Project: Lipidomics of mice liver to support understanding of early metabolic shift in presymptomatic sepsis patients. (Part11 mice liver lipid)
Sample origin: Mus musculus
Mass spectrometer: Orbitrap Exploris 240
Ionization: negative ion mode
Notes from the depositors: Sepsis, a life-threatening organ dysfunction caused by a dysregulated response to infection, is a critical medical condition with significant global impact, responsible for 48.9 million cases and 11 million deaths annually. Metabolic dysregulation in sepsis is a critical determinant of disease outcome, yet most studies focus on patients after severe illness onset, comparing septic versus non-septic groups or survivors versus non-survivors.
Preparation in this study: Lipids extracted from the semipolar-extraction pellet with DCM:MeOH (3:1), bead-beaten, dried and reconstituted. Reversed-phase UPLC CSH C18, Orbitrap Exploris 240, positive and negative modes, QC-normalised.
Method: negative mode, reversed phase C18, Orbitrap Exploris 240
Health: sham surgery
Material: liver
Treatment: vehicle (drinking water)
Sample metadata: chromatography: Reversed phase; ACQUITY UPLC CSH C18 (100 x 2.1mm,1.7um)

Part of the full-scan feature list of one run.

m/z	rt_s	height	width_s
1042.242	627	1.7e6	14
224.027	627	6.7e5	8
928.513	627	6.6e5	14
313.078	628	6.4e6	10
1019.221	628	1.3e6	12
239.060	628	6.0e6	9
387.097	628	2.0e6	9
1025.253	629	2.8e7	10
1015.224	629	2.3e6	13
202.079	629	1.9e6	11
297.047	629	1.1e6	10
240.058	629	7.9e5	10
241.056	629	6.7e5	9
1017.223	630	2.7e6	12
836.532	630	7.4e5	15
864.506	630	7.3e5	16
834.526	630	5.1e6	15
1043.243	630	1.6e6	14
897.500	630	1.4e6	15
1093.240	631	8.5e5	14
965.488	631	6.6e5	18
742.539	632	8.1e5	16
1124.172	632	7.3e5	15
1114.140	633	8.4e5	10
1095.217	634	3.2e6	14
792.554	635	2.3e6	10
1116.139	635	1.1e6	16
1115.142	635	8.2e5	16
1106.110	635	6.7e5	18
810.526	653	1.5e6	12
493.242	653	9.4e5	18
872.496	653	8.6e5	11
742.539	654	1.4e7	11
856.606	654	1.7e6	13
206.973	655	4.4e6	36
210.950	655	1.4e6	37
221.025	655	8.0e5	37
811.529	655	7.3e5	12
299.002	655	5.8e5	36
256.955	656	1.3e6	36
750.544	658	5.8e5	11
774.544	660	9.8e5	11
768.554	705	8.8e5	13
750.544	714	9.0e5	13
780.554	722	8.5e5	13
304.914	747	8.9e5	180
1035.230	751	1.0e6	10
832.607	751	1.9e6	16
752.341	786	6.9e5	6
681.512	786	7.1e5	6
493.242	787	7.4e5	10
1181.127	790	9.6e5	6
1178.123	790	5.9e5	6
1099.271	791	3.1e7	4
239.060	791	8.4e6	4
223.028	791	8.1e6	4
1169.236	791	6.9e6	5
1091.241	791	6.2e6	4
202.079	791	4.7e6	5
1089.242	791	4.5e6	5
313.078	791	3.8e6	4
1116.266	791	2.1e6	5
858.623	791	1.3e6	6
387.097	791	1.2e6	4
203.087	791	1.1e6	5
241.056	791	1.0e6	3
225.025	791	8.1e5	4
1126.270	791	7.6e5	4
297.047	791	7.2e5	4
1115.205	791	6.3e5	4
1125.268	791	5.9e5	5
1027.161	792	2.4e6	4
744.554	792	2.1e6	5
1167.258	792	1.5e6	5
1180.128	792	1.3e6	5
1190.158	792	1.2e6	6
1072.167	792	1.1e6	5
240.059	792	1.0e6	4
224.028	792	9.7e5	5
1071.167	792	8.6e5	5
1182.127	792	8.6e5	6
1188.160	792	8.5e5	6
1179.125	792	7.3e5	6
388.097	792	6.2e5	3
965.195	792	5.6e6	4
875.145	792	2.2e6	4
1079.188	792	8.0e5	9
242.943	793	6.7e5	156
770.570	793	6.0e5	8
843.659	795	1.0e6	6
1011.200	795	8.4e5	5
794.570	797	2.8e6	5
817.644	797	8.9e5	5
493.242	797	8.4e5	16
862.557	797	6.1e5	5
965.195	797	2.9e6	3
875.145	797	8.7e5	3
876.145	797	8.6e5	3
1081.187	797	6.5e5	8
1011.200	803	1.5e6	7
770.570	803	6.5e5	5
1025.161	804	5.2e6	5
1139.154	804	9.6e5	5
778.575	804	6.8e5	5
802.575	804	1.2e6	4
951.233	806	9.6e5	3
1079.188	809	2.0e6	5
1001.172	809	1.6e6	4
877.144	809	1.5e6	3
1028.190	809	1.1e6	3
1024.177	809	7.0e5	5
968.193	810	3.1e6	3
875.145	810	2.1e6	3
951.234	812	5.5e6	3
1019.221	812	1.8e6	3
941.205	812	1.1e6	3
815.178	812	5.9e5	3
1109.250	814	1.8e6	3
875.145	814	2.6e6	4
965.195	815	7.3e6	4
1011.200	815	2.0e6	3
1025.162	815	1.3e6	8
1055.619	815	6.7e5	5
803.105	815	6.5e5	4
857.675	816	2.3e7	5
925.662	816	4.0e6	5
1117.211	816	2.1e6	7
993.649	816	1.6e6	5
847.646	816	1.2e6	5
778.575	816	7.6e5	4
987.633	816	6.8e5	5
1243.257	816	6.0e6	5
313.078	816	5.4e6	3
202.079	816	2.9e6	5
240.058	816	1.4e6	3
224.027	816	1.3e6	3
225.025	816	1.2e6	4
241.056	816	1.0e6	3
203.087	816	7.3e5	5
915.631	816	6.7e5	5
1173.290	817	3.0e7	3
223.028	817	1.1e7	3
239.060	817	9.7e6	3
1164.262	817	3.0e6	4
1163.262	817	2.6e6	4
1241.276	817	1.9e6	5
1190.279	817	1.5e6	4
297.047	817	1.2e6	4
967.634	817	8.5e5	6
387.097	817	7.2e5	3
1199.288	817	7.1e5	4
961.617	817	5.7e5	5
831.659	818	1.5e7	5
899.646	818	2.6e6	5
1264.177	818	9.5e5	5
1272.208	818	7.4e5	4
1176.184	818	7.2e5	8
821.631	818	6.8e5	5
1262.179	818	6.2e5	5
815.178	818	1.3e6	4
743.139	818	1.2e6	4
1115.211	819	2.2e6	7
1026.163	819	1.5e6	8
1118.211	819	1.4e6	8
905.228	825	9.0e5	5
815.178	826	1.6e6	4
593.122	826	1.1e6	4
1019.221	826	9.5e5	4
943.203	826	8.2e5	4
941.205	826	6.9e5	4
942.205	826	6.7e5	4
743.139	826	5.8e5	4
654.560	828	1.3e6	4
664.588	829	2.5e6	4
638.573	829	2.0e6	4
655.563	829	1.3e6	4
628.544	829	1.1e6	4
732.576	829	6.0e5	4
854.672	830	1.3e6	4
966.196	830	9.3e5	4
965.195	831	8.9e5	4
828.656	832	1.3e6	4
690.604	833	6.1e6	5
680.575	833	2.9e6	4
707.594	833	1.9e6	4
758.591	833	1.5e6	3
703.581	833	1.2e6	3
654.560	834	1.1e6	4
664.588	835	2.6e6	4
743.139	835	1.6e6	3
1055.245	835	1.3e6	3
965.195	835	1.3e6	4
1247.309	836	1.6e7	3
223.028	836	4.8e6	3
1317.276	836	4.0e6	4
1239.279	836	4.0e6	4
313.078	836	3.0e6	4
239.060	836	3.0e6	4
1237.280	836	2.4e6	4
202.079	836	2.1e6	3
